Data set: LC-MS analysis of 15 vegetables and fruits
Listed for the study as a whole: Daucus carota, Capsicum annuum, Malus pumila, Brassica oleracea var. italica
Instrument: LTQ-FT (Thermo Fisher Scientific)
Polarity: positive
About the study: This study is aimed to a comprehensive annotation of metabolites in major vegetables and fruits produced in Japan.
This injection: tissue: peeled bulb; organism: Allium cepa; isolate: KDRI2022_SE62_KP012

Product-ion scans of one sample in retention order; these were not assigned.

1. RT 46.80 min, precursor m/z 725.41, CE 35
strong (>30%): 269.19 419.08 563.20
medium (5-30%): 251.17 287.22 383.05 413.27 431.36

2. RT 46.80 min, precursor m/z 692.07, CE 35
strong (>30%): 562.94
medium (5-30%): 459.85 617.17

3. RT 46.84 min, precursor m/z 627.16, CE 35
strong (>30%): 303.10 464.96
medium (5-30%): 264.90 265.69 383.30 497.20 562.46 608.41 609.06
weak (<5%): 284.97 494.94

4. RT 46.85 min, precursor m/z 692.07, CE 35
strong (>30%): 563.01
medium (5-30%): 459.90 617.06

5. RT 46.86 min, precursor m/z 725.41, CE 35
strong (>30%): 269.21 419.16 563.24
medium (5-30%): 250.97 287.27 353.36 365.33 390.79 401.30 414.09 430.81 431.45 595.80 628.91 686.75 707.25 710.07
weak (<5%): 221.24

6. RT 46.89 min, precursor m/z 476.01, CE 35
strong (>30%): 346.99 380.17
medium (5-30%): 251.00 400.99

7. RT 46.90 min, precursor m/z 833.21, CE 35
strong (>30%): 503.27 670.45 705.39 787.35 790.07 805.64 814.12 815.38 824.92
medium (5-30%): 329.86 339.30 366.11 589.04 703.87 720.31 743.48 771.51 796.95

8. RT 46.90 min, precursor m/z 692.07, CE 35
strong (>30%): 563.09
medium (5-30%): 460.00 616.87

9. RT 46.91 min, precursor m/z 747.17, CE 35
strong (>30%): 465.04 466.84 585.20 688.94 705.64 729.25 731.14
medium (5-30%): 302.99 345.21 480.25 492.49 553.69 584.32 700.42 718.05 719.45 728.51 737.90

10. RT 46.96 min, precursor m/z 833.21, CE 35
strong (>30%): 303.19 670.82 756.22 814.80 815.45
medium (5-30%): 355.20 438.20 496.30 563.29 565.49 597.34 637.34 653.25 766.85 786.20 794.43 797.61 823.37

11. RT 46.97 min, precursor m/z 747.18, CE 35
strong (>30%): 238.46 416.97 430.95 432.47 447.32 534.52 550.44 584.30 585.19 618.23 656.98 705.29 729.41
medium (5-30%): 283.04 301.86 465.18 530.20 617.12

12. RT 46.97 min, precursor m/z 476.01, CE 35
strong (>30%): 346.97 380.04
medium (5-30%): 250.99 401.00

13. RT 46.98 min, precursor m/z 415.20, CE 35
strong (>30%): 338.24 371.28 397.15 398.20
medium (5-30%): 157.99 312.30 337.23 353.30 380.25
weak (<5%): 129.99 236.92

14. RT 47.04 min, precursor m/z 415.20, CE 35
strong (>30%): 371.29 397.19 398.21
medium (5-30%): 158.05 312.14 337.20 338.19 353.27 380.21
weak (<5%): 129.96

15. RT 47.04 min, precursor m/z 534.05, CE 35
strong (>30%): 515.89
medium (5-30%): 326.23 403.81 404.93

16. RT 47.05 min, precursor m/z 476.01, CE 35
strong (>30%): 346.94 380.04
medium (5-30%): 250.95 401.01

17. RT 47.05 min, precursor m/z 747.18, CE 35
strong (>30%): 566.71 578.97 623.87 657.30 664.92 684.23 705.91 717.94 728.79
medium (5-30%): 265.02 464.89 495.18 514.71 569.13 575.82 584.97 662.01 671.12

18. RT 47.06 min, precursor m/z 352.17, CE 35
strong (>30%): 306.13
medium (5-30%): 334.24

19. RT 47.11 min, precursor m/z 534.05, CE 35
strong (>30%): 515.91
medium (5-30%): 326.12 403.96

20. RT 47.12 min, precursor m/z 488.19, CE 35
strong (>30%): 469.44 470.29
medium (5-30%): 219.16 309.99 357.11 358.27 359.18 386.11 386.96 407.14 433.50 437.67 441.99 443.42 471.24 472.64 488.17
weak (<5%): 350.39

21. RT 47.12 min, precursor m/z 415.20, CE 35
strong (>30%): 371.23 380.28 397.14 398.22
medium (5-30%): 158.06 219.09 312.22 324.97 337.16 338.22 353.21
weak (<5%): 130.02 237.03

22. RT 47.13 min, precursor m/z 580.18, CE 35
strong (>30%): 371.94 418.07
medium (5-30%): 283.25 399.25 400.07 449.93 534.11 535.27 536.24 561.96 563.17
weak (<5%): 451.48 517.38 520.16

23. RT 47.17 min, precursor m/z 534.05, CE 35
strong (>30%): 515.92
medium (5-30%): 326.13 403.98
weak (<5%): 405.00

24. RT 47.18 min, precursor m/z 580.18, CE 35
strong (>30%): 418.03
medium (5-30%): 371.94 399.93 561.20 562.01
weak (<5%): 328.34

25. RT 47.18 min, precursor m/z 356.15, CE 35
strong (>30%): 310.15
medium (5-30%): 232.15 292.16 320.21 328.23 338.20

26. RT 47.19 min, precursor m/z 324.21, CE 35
strong (>30%): 268.09

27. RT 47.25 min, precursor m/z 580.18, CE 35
strong (>30%): 418.02
medium (5-30%): 328.18 371.88 399.83 561.04 562.02

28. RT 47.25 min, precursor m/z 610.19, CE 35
strong (>30%): 225.43 356.20 397.36 446.50 481.31 534.01 538.03 592.19 593.39 598.46
medium (5-30%): 309.44 400.22 403.26 448.31 514.48 522.29 589.71 591.31

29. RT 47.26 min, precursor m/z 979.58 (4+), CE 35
strong (>30%): 747.93 757.02 765.59 855.44 899.01 946.35 1044.05 1049.99 1058.92 1068.61 1076.57 1103.44 1125.05 1192.18 1201.30 1212.14 1255.47 1512.46

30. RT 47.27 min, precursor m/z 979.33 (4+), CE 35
strong (>30%): 929.68 1173.00
medium (5-30%): 748.08 787.54 792.54 807.39 817.16 850.15 887.46 912.55 937.73 940.57 956.58 1031.07 1106.58 1169.02 1722.31 1822.88

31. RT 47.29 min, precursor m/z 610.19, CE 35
strong (>30%): 355.06 447.27 447.92 448.58 535.13 565.09 592.29 600.31 602.51
medium (5-30%): 288.40 303.25 309.26 326.27 402.99 430.11 480.17 550.42 589.81

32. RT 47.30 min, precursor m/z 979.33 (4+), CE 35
strong (>30%): 581.41 787.41 819.64 940.39 954.20 961.00 1029.01 1033.73 1061.17 1069.83 1172.71 1238.96
medium (5-30%): 567.32 850.47 942.67 1076.88 1168.86 1356.64

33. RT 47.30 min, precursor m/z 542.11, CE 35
strong (>30%): 413.00
medium (5-30%): 208.88 289.07 321.02 379.16 467.12 524.23
weak (<5%): 395.02

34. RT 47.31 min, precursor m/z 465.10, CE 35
strong (>30%): 303.06

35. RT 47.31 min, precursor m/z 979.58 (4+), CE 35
strong (>30%): 539.41 734.77 735.70 854.61 891.41 905.01 913.73 940.46 946.45 997.24 1050.20 1069.32 1077.64 1201.45 1419.07 1419.71 1512.90 1820.88

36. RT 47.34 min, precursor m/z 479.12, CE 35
strong (>30%): 317.04

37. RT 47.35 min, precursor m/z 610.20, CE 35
strong (>30%): 283.17 447.42 448.16 510.41 588.40 591.98 593.15 597.94
medium (5-30%): 257.19 354.79 446.82 459.96 480.01 519.84 559.49 563.75 595.27 600.63

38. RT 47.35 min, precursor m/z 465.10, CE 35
strong (>30%): 303.02

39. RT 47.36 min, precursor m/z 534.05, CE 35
strong (>30%): 516.98

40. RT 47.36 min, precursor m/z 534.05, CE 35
strong (>30%): 517.89
medium (5-30%): 288.09 405.97

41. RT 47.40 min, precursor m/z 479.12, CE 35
strong (>30%): 317.08

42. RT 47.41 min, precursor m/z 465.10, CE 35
strong (>30%): 303.04

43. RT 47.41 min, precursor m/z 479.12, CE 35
strong (>30%): 317.07 318.06
medium (5-30%): 462.14

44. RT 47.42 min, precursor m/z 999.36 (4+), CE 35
strong (>30%): 820.09 970.29 1080.81 1229.15 1229.92 1327.44 1339.65
medium (5-30%): 768.55 832.48 885.37 916.91 925.19 1023.33 1054.50 1081.86 1143.64 1340.75 1535.88

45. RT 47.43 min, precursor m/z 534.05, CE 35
strong (>30%): 518.00
medium (5-30%): 288.21

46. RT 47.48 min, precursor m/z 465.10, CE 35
strong (>30%): 303.06 304.05

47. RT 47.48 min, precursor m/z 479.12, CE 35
strong (>30%): 317.08

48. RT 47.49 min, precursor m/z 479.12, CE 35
strong (>30%): 317.16 318.11
medium (5-30%): 462.00

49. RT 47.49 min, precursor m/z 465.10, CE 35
strong (>30%): 303.07 304.08 305.06

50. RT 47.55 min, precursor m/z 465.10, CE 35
strong (>30%): 303.12 304.08

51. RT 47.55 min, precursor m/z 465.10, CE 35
strong (>30%): 303.09 304.09 305.08

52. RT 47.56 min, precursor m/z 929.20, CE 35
strong (>30%): 422.51 732.30 734.83 886.28 911.76 918.04

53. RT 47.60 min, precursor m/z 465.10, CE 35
strong (>30%): 303.07 304.09

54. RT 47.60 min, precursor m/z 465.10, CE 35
strong (>30%): 303.08 304.06 305.05

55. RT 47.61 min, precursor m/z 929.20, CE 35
strong (>30%): 501.38 857.79 906.94 928.84
medium (5-30%): 878.60

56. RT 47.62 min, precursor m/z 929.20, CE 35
strong (>30%): 815.27 887.15 908.45
medium (5-30%): 629.18 701.72 741.79 765.76 800.84 841.81

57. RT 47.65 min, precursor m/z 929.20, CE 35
strong (>30%): 314.05 673.58 910.41

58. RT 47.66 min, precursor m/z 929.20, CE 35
strong (>30%): 911.11
medium (5-30%): 371.05 605.42

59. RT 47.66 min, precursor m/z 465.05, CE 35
strong (>30%): 303.05

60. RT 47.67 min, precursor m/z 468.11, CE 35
strong (>30%): 303.07 304.08 305.08 306.04
